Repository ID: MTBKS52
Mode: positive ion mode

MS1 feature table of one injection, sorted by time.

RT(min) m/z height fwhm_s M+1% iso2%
1.49 228.052 3.5e1 4 - -
1.49 673.178 3.2e1 3 - -
1.49 435.983 2.1e1 4 - -
1.49 244.996 1.3e1 4 - -
1.50 175.029 4.4e1 3 - -
1.50 673.193 2.8e1 5 - -
1.50 189.130 2.2e1 3 - -
1.50 193.038 1.5e1 2 - -
1.50 643.178 1.1e1 4 - -
1.50 589.076 9.1e0 3 - -
1.51 230.993 4.1e1 4 - -
1.51 322.003 3.3e1 2 - -
1.51 406.151 3.2e1 4 - -
1.51 263.966 2.7e1 4 - -
1.51 682.917 2.3e1 3 - -
1.51 348.070 3.6e1 6 - -
1.51 391.986 3.0e1 4 - -
1.51 366.997 2.3e1 4 - -
1.51 287.976 2.1e1 4 - -
1.51 293.580 1.4e1 3 - -
1.51 116.073 1.1e1 5 - -
1.53 229.160 4.9e1 5 - -
1.53 201.962 3.2e1 7 - -
1.55 113.966 3.1e1 13 - -
1.55 287.982 1.8e1 6 - -
1.55 114.974 1.0e1 8 - -
1.56 153.046 3.1e1 5 - -
1.56 111.015 2.0e1 4 - -
1.57 128.955 2.6e1 7 - -
1.57 157.020 1.2e1 4 - -
1.59 153.041 2.3e1 5 - -
1.61 170.085 2.0e1 5 - -
1.61 143.963 1.2e1 6 - -
1.62 211.971 2.9e1 6 - -
1.62 326.974 1.5e1 3 - -
1.62 348.069 9.8e0 3 - -
1.63 228.974 5.0e1 4 - -
1.63 111.031 1.2e1 7 - -
1.64 256.970 2.3e1 4 - -
1.67 121.067 2.3e1 5 - -
1.67 147.053 1.1e1 4 - -
1.67 147.047 1.3e1 3 - -
1.67 127.044 1.3e1 6 - -
1.69 117.937 1.0e1 7 - -
1.71 182.087 2.2e1 6 - -
1.72 166.066 3.4e1 5 - -
1.72 260.981 1.0e1 2 - -
1.72 114.972 9.1e0 4 - -
1.72 142.963 1.0e1 2 - -
1.73 643.188 2.0e1 9 - -
1.73 143.038 1.1e1 9 - -
1.74 514.135 1.5e1 6 - -
1.74 135.951 9.1e0 5 - -
1.76 117.936 2.0e1 8 - -
1.77 261.002 9.1e0 4 - -
1.78 514.127 1.6e1 4 - -
1.78 172.067 9.1e0 4 - -
1.79 143.963 1.9e1 8 - -
1.79 107.952 1.2e1 5 - -
1.80 145.928 1.1e1 5 - -
1.82 130.052 4.1e1 7 - -
1.82 643.173 2.9e1 11 - -
1.82 148.062 1.0e1 7 - -
1.84 114.975 1.2e1 2 - -
1.84 115.039 1.0e1 5 - -
1.85 297.109 1.7e1 4 - -
1.85 158.009 1.2e1 6 - -
1.86 229.159 4.9e1 4 - -
1.86 202.957 9.1e0 18 - -
1.87 245.067 1.1e1 3 - -
1.88 355.076 4.7e1 4 - -
1.88 205.037 3.0e1 6 - -
1.88 666.077 2.9e1 3 - -
1.88 298.571 2.3e1 3 - -
1.89 119.053 4.1e1 3 - -
1.89 538.132 3.2e1 3 - -
1.89 159.035 1.4e1 2 - -
1.89 189.958 4.3e1 3 - -
1.89 213.985 3.8e1 4 - -
1.89 269.164 3.1e1 4 - -
1.89 215.983 1.5e1 4 - -
1.89 361.006 1.4e1 3 - -
1.89 187.111 1.0e1 3 - -
1.91 219.060 1.1e1 4 - -
1.91 213.129 1.0e1 5 - -
1.94 170.047 5.0e1 3 - -
1.94 205.040 4.4e1 4 - -
1.94 142.053 2.2e1 3 - -
1.94 186.958 1.5e1 3 - -
1.94 113.967 3.9e1 12 - -
1.98 260.166 2.9e1 3 - -
1.98 139.023 1.0e1 3 - -
1.99 241.158 2.8e1 13 - -
1.99 121.065 1.4e1 4 - -
1.99 111.026 1.3e1 7 - -
2.00 128.955 3.9e1 8 - -
2.00 130.971 3.1e1 22 - -
2.00 186.965 2.2e1 3 - -
2.01 702.128 1.7e1 3 - -
2.02 112.965 1.1e1 4 - -
2.03 102.013 9.3e0 2 - -
2.05 116.075 1.6e1 5 - -
2.11 114.977 1.3e1 5 - -
2.12 334.171 3.7e1 4 - -
2.12 171.032 2.4e1 4 - -
2.16 158.008 1.9e1 10 - -
2.16 203.147 1.1e1 3 - -
2.16 117.939 9.4e0 17 - -
2.18 130.010 1.0e1 4 - -
2.19 145.935 1.6e1 7 - -
2.20 114.972 1.3e1 6 - -
2.21 114.977 1.2e1 4 - -
2.22 112.959 1.3e1 3 - -
2.22 128.956 3.9e1 6 - -
2.22 150.057 3.1e1 4 - -
2.24 115.972 9.9e0 6 - -
2.25 269.116 1.0e1 5 - -
2.27 296.125 2.1e1 2 - -
2.28 209.053 1.4e1 3 - -
2.30 356.032 1.8e1 3 - -
2.31 169.979 9.1e0 6 - -
2.32 140.055 2.3e1 5 - -
2.32 114.974 1.6e1 5 - -
2.32 158.004 1.5e1 5 - -
2.32 159.967 9.1e0 8 - -
2.33 388.217 1.1e1 4 - -
2.33 115.967 1.0e1 4 - -
2.34 120.081 1.2e1 2 - -
2.35 111.023 1.7e1 14 - -
2.36 141.961 4.2e1 24 19 -
2.36 139.038 1.3e1 4 - -
2.37 314.187 1.3e1 4 - -
2.38 186.961 2.5e1 21 - -
2.38 203.060 2.0e1 4 - -
2.39 120.086 1.0e1 4 - -
2.40 114.971 1.4e1 8 - -
2.44 321.107 1.4e1 4 - -
2.44 158.007 2.4e1 8 - -
2.45 112.962 1.6e1 11 - -
2.46 100.509 1.0e1 6 - -
2.47 247.135 4.9e1 2 - -
2.47 141.965 3.5e1 7 - -
2.49 111.021 1.8e1 9 - -
2.49 145.935 1.0e1 6 - -
2.49 130.013 9.1e0 13 - -
2.52 189.963 5.0e1 3 - -
2.52 171.033 2.8e1 3 - -
2.53 219.971 4.9e1 3 - -
2.54 161.009 9.9e0 4 - -
2.55 103.056 3.5e1 2 - -
2.55 149.066 3.4e1 2 - -
2.57 452.178 1.5e1 5 - -
2.58 188.046 1.4e1 3 - -
2.60 186.962 2.9e1 9 - -
2.60 344.092 2.7e1 4 - -
2.60 159.972 9.1e0 5 - -
2.63 145.934 1.6e1 5 - -
2.64 112.017 1.2e1 5 - -
2.66 155.039 1.6e1 3 - -
2.66 115.971 1.2e1 4 - -
2.66 182.972 1.5e1 4 - -
2.67 281.157 5.1e1 3 24 -
2.69 112.020 1.1e1 5 - -
2.71 308.094 3.4e1 4 - -
2.74 169.979 1.1e1 4 - -
2.78 404.158 4.5e1 4 - -
2.78 141.964 4.0e1 34 - -
2.78 111.021 2.0e1 11 - -
2.78 111.986 1.6e1 5 - -
2.78 242.154 1.3e1 3 - -
2.78 243.140 1.1e1 3 - -
2.80 145.932 1.3e1 5 - -
2.81 128.955 4.5e1 53 - -
2.81 112.965 1.2e1 5 - -
2.81 102.014 1.0e1 7 - -
2.83 158.010 2.4e1 3 - -
2.84 259.052 9.6e0 5 - -
2.85 219.060 2.1e1 3 - -
2.86 111.020 2.1e1 9 - -
2.87 114.974 1.7e1 16 - -
2.87 111.988 1.2e1 4 - -
2.88 186.959 3.2e1 11 - -
2.89 115.966 1.4e1 6 - -
2.92 112.018 9.1e0 13 - -
2.93 111.023 2.4e1 8 - -
2.93 158.007 2.0e1 2 - -
2.95 115.972 1.0e1 11 - -
2.97 116.074 9.1e0 7 - -
2.98 229.161 1.3e1 4 - -
2.98 110.019 1.2e1 5 - -
3.00 186.965 2.9e1 12 - -
3.01 100.511 1.3e1 3 - -
3.03 146.064 1.4e1 3 - -
3.03 136.064 1.3e1 5 - -
3.05 159.969 1.0e1 8 - -
3.05 112.022 9.1e0 6 - -
3.07 186.960 2.9e1 12 - -
3.08 112.017 1.2e1 9 - -
3.08 206.056 1.1e1 4 - -
3.09 112.961 1.4e1 9 - -
